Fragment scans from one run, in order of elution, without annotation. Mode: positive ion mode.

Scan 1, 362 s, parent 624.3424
    622.029 <100>
    540.006 <12>
    477.990 <5>
    558.017 <4>
    475.994 <2>
    393.971 <2>
    455.988 <2>
    415.973 <2>
    541.009 <1>
    413.977 <1>
    331.955 <1>
    351.961 <1>

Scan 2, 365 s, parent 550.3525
    532.343 <100>
    550.352 <86>
    533.345 <58>
    534.353 <10>
    274.108 <9>
    137.062 <8>
    324.198 <8>
    310.176 <7>
    381.263 <5>
    395.278 <5>
    408.288 <4>

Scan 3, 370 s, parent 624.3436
    622.029 <100>
    540.006 <11>
    477.990 <4>
    558.017 <4>
    393.971 <2>
    475.994 <2>
    455.988 <2>
    541.010 <1>
    413.978 <1>
    415.973 <1>
    331.954 <1>

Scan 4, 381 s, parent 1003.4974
    163.060 <100>
    263.237 <73>
    245.228 <41>
    337.273 <27>
    145.048 <24>
    355.284 <24>
    164.064 <15>
    338.279 <12>
    325.109 <11>
    264.243 <10>
    356.295 <9>
    127.040 <7>
    246.226 <6>
    179.180 <6>
    165.163 <5>
    326.116 <5>
    155.144 <5>
    91.040 <4>
    798.889 <4>
    339.279 <4>

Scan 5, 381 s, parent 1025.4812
    1025.478 <100>
    135.002 <5>
    226.952 <4>

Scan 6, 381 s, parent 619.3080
    540.006 <100>
    477.990 <40>
    558.017 <34>
    393.971 <20>
    455.988 <19>
    475.994 <18>
    413.977 <14>
    415.972 <13>
    331.954 <10>
    457.984 <6>
    351.961 <6>
    541.008 <6>
    289.942 <5>
    269.937 <4>
    317.087 <4>
    353.957 <4>
    373.966 <4>
    395.967 <4>
    478.985 <4>
    333.950 <4>
    290.927 <3>
    125.991 <3>

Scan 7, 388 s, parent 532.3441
    532.341 <100>
    338.214 <13>
    339.214 <7>
    366.241 <5>

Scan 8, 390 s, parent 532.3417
    532.342 <100>
    338.208 <23>
    324.194 <9>

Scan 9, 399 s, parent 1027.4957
    1027.489 <100>
    461.202 <3>
    163.059 <2>

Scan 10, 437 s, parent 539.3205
    539.318 <100>
    485.263 <21>
    146.982 <5>
    104.106 <3>
    537.340 <3>
    135.001 <2>
    339.287 <2>

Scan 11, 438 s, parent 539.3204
    537.340 <100>
    485.266 <26>
    539.325 <20>
    146.982 <8>
    339.286 <7>
    104.106 <6>

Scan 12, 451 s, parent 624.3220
    622.029 <100>
    540.006 <11>
    477.990 <4>
    558.016 <3>
    393.971 <2>
    475.995 <2>
    455.988 <2>
    413.978 <2>
    541.010 <1>
    415.973 <1>
    331.954 <1>

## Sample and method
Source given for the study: food metagenome
Mass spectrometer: maXis
Preparation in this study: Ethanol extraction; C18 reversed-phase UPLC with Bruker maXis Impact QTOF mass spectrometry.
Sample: material: food; extract: ethanol; method: C18 RP-UPLC, Bruker maXis Impact QTOF
Title: ONR - Human Diet - QTOF
